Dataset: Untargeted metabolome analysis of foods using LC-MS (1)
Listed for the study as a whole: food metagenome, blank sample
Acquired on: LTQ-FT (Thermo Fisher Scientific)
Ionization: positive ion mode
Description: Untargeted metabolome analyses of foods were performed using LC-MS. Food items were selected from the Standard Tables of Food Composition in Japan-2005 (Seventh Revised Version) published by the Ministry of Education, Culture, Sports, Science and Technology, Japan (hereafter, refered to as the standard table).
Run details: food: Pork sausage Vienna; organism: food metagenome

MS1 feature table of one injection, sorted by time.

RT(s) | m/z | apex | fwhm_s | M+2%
3613 | 281.186 | 1.5e4 | 12 | -
3621 | 315.134 | 2.0e4 | 19 | -
3625 | 281.186 | 1.5e4 | 10 | -
3635 | 466.197 | 8.2e4 | 18 | 2
3635 | 516.233 | 2.5e4 | 18 | -
3644 | 274.143 | 2.7e4 | 12 | -
3644 | 631.276 | 1.5e4 | 14 | -
3662 | 466.316 | 1.4e4 | 13 | -
3679 | 834.496 | 1.8e4 | 25 | -
3698 | 333.263 | 1.4e4 | 20 | -
3711 | 624.395 | 5.0e4 | 19 | 5
3721 | 466.197 | 8.7e4 | 16 | 3
3721 | 386.253 | 5.4e4 | 18 | -
3721 | 468.259 | 1.5e4 | 18 | -
3723 | 534.281 | 4.2e4 | 20 | -
3723 | 421.222 | 3.2e4 | 20 | -
3725 | 438.248 | 4.5e4 | 20 | -
3725 | 443.204 | 1.7e4 | 20 | -
3735 | 315.134 | 3.7e4 | 20 | -
3751 | 631.275 | 4.5e4 | 18 | 8
3751 | 375.202 | 1.5e4 | 22 | -
3753 | 262.144 | 6.7e4 | 20 | -
3753 | 523.280 | 4.8e4 | 16 | 7
3753 | 422.217 | 1.8e4 | 18 | -
3784 | 450.321 | 2.4e4 | 19 | -
3843 | 448.207 | 2.3e4 | 20 | -
3843 | 352.175 | 1.6e4 | 18 | -
3843 | 335.149 | 1.6e4 | 18 | -
3860 | 931.485 | 1.7e4 | 61 | -
3916 | 1206.585 | 2.2e4 | 15 | 26
3916 | 603.796 | 1.7e4 | 15 | -
3942 | 943.526 | 1.5e4 | 22 | 24
3959 | 631.276 | 2.6e4 | 17 | -
3969 | 298.274 | 2.8e4 | 15 | -
3980 | 405.190 | 2.3e4 | 22 | -
4007 | 403.234 | 3.6e4 | 23 | -
4009 | 290.175 | 7.4e4 | 21 | -
4033 | 258.148 | 2.5e4 | 28 | -
4033 | 371.207 | 1.6e4 | 24 | -
4036 | 441.188 | 1.9e4 | 32 | -
4037 | 258.149 | 7.4e4 | 20 | -
4037 | 515.290 | 5.7e4 | 18 | 6
4040 | 436.233 | 4.8e4 | 28 | -
4040 | 532.265 | 2.6e4 | 32 | -
4042 | 409.295 | 2.9e4 | 18 | -
4042 | 401.196 | 2.3e4 | 28 | -
4067 | 318.300 | 3.2e4 | 15 | -
4097 | 585.260 | 4.7e4 | 10 | -
4099 | 575.311 | 6.7e4 | 12 | -
4101 | 500.304 | 5.0e4 | 24 | -
4101 | 401.218 | 3.0e4 | 12 | -
4103 | 875.881 | 3.9e4 | 9 | -
4103 | 726.823 | 1.9e4 | 20 | -
4106 | 870.409 | 6.0e4 | 18 | 16
4106 | 962.240 | 3.8e4 | 27 | -
4106 | 562.950 | 3.6e4 | 27 | -
4106 | 1166.007 | 3.0e4 | 14 | -
4106 | 561.193 | 2.8e4 | 25 | -
4106 | 614.738 | 2.7e4 | 29 | -
4106 | 519.210 | 1.8e4 | 29 | -
4106 | 847.064 | 1.5e4 | 31 | -
4108 | 1201.483 | 6.5e4 | 20 | 50
4108 | 964.821 | 3.5e4 | 27 | -
4108 | 843.093 | 3.4e4 | 23 | -
4108 | 959.673 | 3.0e4 | 27 | -
4108 | 750.201 | 3.0e4 | 25 | -
4108 | 967.415 | 2.7e4 | 25 | -
4108 | 747.085 | 2.5e4 | 25 | -
4108 | 563.832 | 2.4e4 | 27 | -
4108 | 748.640 | 2.4e4 | 25 | -
4108 | 1120.606 | 2.4e4 | 23 | -
4108 | 1124.107 | 2.3e4 | 29 | -
4108 | 1127.631 | 2.3e4 | 23 | -
4108 | 612.644 | 2.1e4 | 29 | -
4108 | 1122.354 | 1.8e4 | 25 | -
4108 | 1125.867 | 1.7e4 | 21 | -
4108 | 520.713 | 1.7e4 | 25 | -
4108 | 846.068 | 1.6e4 | 27 | -
4108 | 560.756 | 1.5e4 | 27 | -
4108 | 562.070 | 1.5e4 | 25 | -
4108 | 674.480 | 1.5e4 | 27 | -
4110 | 726.833 | 5.3e4 | 14 | -
4110 | 289.163 | 4.5e4 | 21 | -
4110 | 401.218 | 3.9e4 | 16 | -
4110 | 582.248 | 3.2e4 | 21 | -
4122 | 391.284 | 1.6e4 | 17 | -
4151 | 631.275 | 6.7e4 | 18 | 5
4151 | 338.138 | 2.2e4 | 20 | -
4159 | 615.270 | 1.9e4 | 20 | -
4163 | 195.101 | 2.0e4 | 14 | -
4173 | 440.337 | 5.7e4 | 24 | -
4173 | 599.249 | 2.5e4 | 26 | -
4230 | 228.195 | 2.7e4 | 20 | -
4232 | 228.196 | 2.6e4 | 26 | -
4244 | 632.277 | 4.3e4 | 18 | -
4244 | 359.149 | 2.9e4 | 21 | -
4250 | 583.725 | 2.8e4 | 20 | -
4252 | 959.670 | 3.4e4 | 24 | -
4252 | 1120.603 | 2.9e4 | 24 | -
4252 | 967.418 | 2.9e4 | 22 | -
4252 | 1122.353 | 2.5e4 | 22 | -
4252 | 612.643 | 2.5e4 | 24 | -
4252 | 605.238 | 2.1e4 | 24 | -
4252 | 1125.867 | 1.8e4 | 22 | -
4252 | 696.315 | 1.6e4 | 24 | -
4252 | 615.792 | 1.5e4 | 24 | -
4253 | 607.267 | 5.8e4 | 15 | -
4253 | 562.950 | 4.1e4 | 25 | -
4253 | 750.201 | 3.5e4 | 20 | -
4253 | 614.739 | 3.2e4 | 25 | -
4253 | 561.193 | 3.1e4 | 24 | -
4253 | 586.266 | 2.8e4 | 19 | -
4253 | 560.318 | 2.8e4 | 22 | -
4253 | 748.639 | 2.7e4 | 22 | -
4253 | 582.248 | 2.4e4 | 24 | -
4253 | 116.654 | 2.0e4 | 16 | -
4253 | 847.066 | 1.9e4 | 25 | -
4253 | 751.771 | 1.6e4 | 15 | -
4253 | 480.489 | 1.5e4 | 25 | -
4253 | 874.380 | 1.5e4 | 13 | -
4255 | 962.239 | 4.0e4 | 25 | -
4255 | 843.093 | 3.6e4 | 24 | -
4255 | 583.731 | 3.2e4 | 9 | -
4255 | 673.217 | 3.2e4 | 24 | -
4255 | 747.083 | 2.8e4 | 22 | -
4255 | 563.833 | 2.4e4 | 25 | -
4255 | 675.748 | 2.3e4 | 25 | -
4255 | 841.120 | 2.0e4 | 22 | -
4255 | 520.714 | 1.8e4 | 24 | -
4255 | 560.755 | 1.8e4 | 22 | -
4255 | 839.157 | 1.7e4 | 24 | -
4255 | 846.070 | 1.7e4 | 24 | -
4255 | 483.071 | 1.6e4 | 22 | -
4255 | 684.365 | 1.6e4 | 20 | -
4255 | 674.480 | 1.5e4 | 25 | -
4255 | 481.132 | 1.5e4 | 22 | -
4257 | 964.822 | 3.8e4 | 24 | -
4257 | 1124.107 | 2.4e4 | 27 | -
4257 | 677.021 | 2.3e4 | 25 | -
4257 | 607.259 | 1.9e4 | 20 | -
4257 | 966.118 | 1.6e4 | 22 | -
4259 | 1127.633 | 2.2e4 | 25 | -
4276 | 599.249 | 1.7e4 | 18 | -
4278 | 337.143 | 1.7e4 | 25 | -
4282 | 450.321 | 2.4e4 | 18 | -
4284 | 416.337 | 5.3e4 | 32 | -
4312 | 302.305 | 1.8e4 | 20 | -
4314 | 465.343 | 2.3e4 | 22 | -
4323 | 478.197 | 2.8e4 | 17 | -
4323 | 388.183 | 1.5e4 | 13 | -
4325 | 249.206 | 2.0e4 | 35 | -
4325 | 418.222 | 1.6e4 | 11 | -
4331 | 790.382 | 7.1e4 | 18 | 16
4331 | 418.222 | 2.1e4 | 12 | -
4333 | 811.311 | 2.3e4 | 14 | -
4333 | 387.203 | 1.7e4 | 11 | -
4335 | 560.321 | 2.7e4 | 25 | -
4335 | 1127.627 | 2.6e4 | 23 | -
4335 | 582.248 | 2.2e4 | 15 | -
4335 | 758.486 | 1.5e4 | 14 | -
4337 | 372.311 | 5.3e4 | 7 | -
4337 | 962.241 | 4.7e4 | 25 | -
4337 | 964.819 | 4.4e4 | 25 | -
4337 | 959.677 | 3.5e4 | 25 | -
4337 | 750.200 | 3.1e4 | 27 | -
4337 | 1120.609 | 3.0e4 | 23 | -
4337 | 967.411 | 3.0e4 | 25 | -
4337 | 1124.107 | 2.7e4 | 25 | -
4337 | 612.644 | 2.6e4 | 23 | -
4337 | 675.746 | 2.5e4 | 25 | -
4337 | 519.209 | 2.4e4 | 23 | -
4337 | 1122.355 | 2.3e4 | 26 | -
4337 | 116.654 | 2.0e4 | 12 | -
4337 | 560.757 | 1.7e4 | 27 | -
4337 | 586.266 | 1.5e4 | 19 | -
4337 | 966.113 | 1.5e4 | 23 | -
4338 | 843.093 | 3.9e4 | 21 | -
4338 | 517.716 | 3.8e4 | 25 | -
4338 | 561.194 | 3.4e4 | 23 | -
4338 | 614.736 | 3.3e4 | 25 | -
4338 | 673.219 | 3.0e4 | 28 | -
4338 | 563.830 | 2.6e4 | 25 | -
4338 | 856.394 | 2.4e4 | 17 | -
4338 | 483.069 | 1.9e4 | 23 | -
4338 | 839.164 | 1.9e4 | 19 | -
4338 | 847.059 | 1.7e4 | 23 | -
4338 | 615.787 | 1.7e4 | 23 | -
4338 | 562.070 | 1.6e4 | 30 | -
4338 | 660.318 | 1.6e4 | 20 | -
4340 | 274.142 | 4.4e4 | 24 | -
4340 | 583.724 | 2.8e4 | 21 | -
4340 | 547.281 | 2.5e4 | 21 | -
4340 | 677.016 | 2.3e4 | 28 | -
4340 | 841.123 | 2.2e4 | 19 | -
4340 | 520.711 | 2.1e4 | 23 | -
4340 | 846.064 | 1.9e4 | 23 | -
4340 | 1125.864 | 1.9e4 | 27 | -
4340 | 613.792 | 1.5e4 | 18 | -
4340 | 520.460 | 1.5e4 | 26 | -
4342 | 372.311 | 4.2e4 | 7 | -
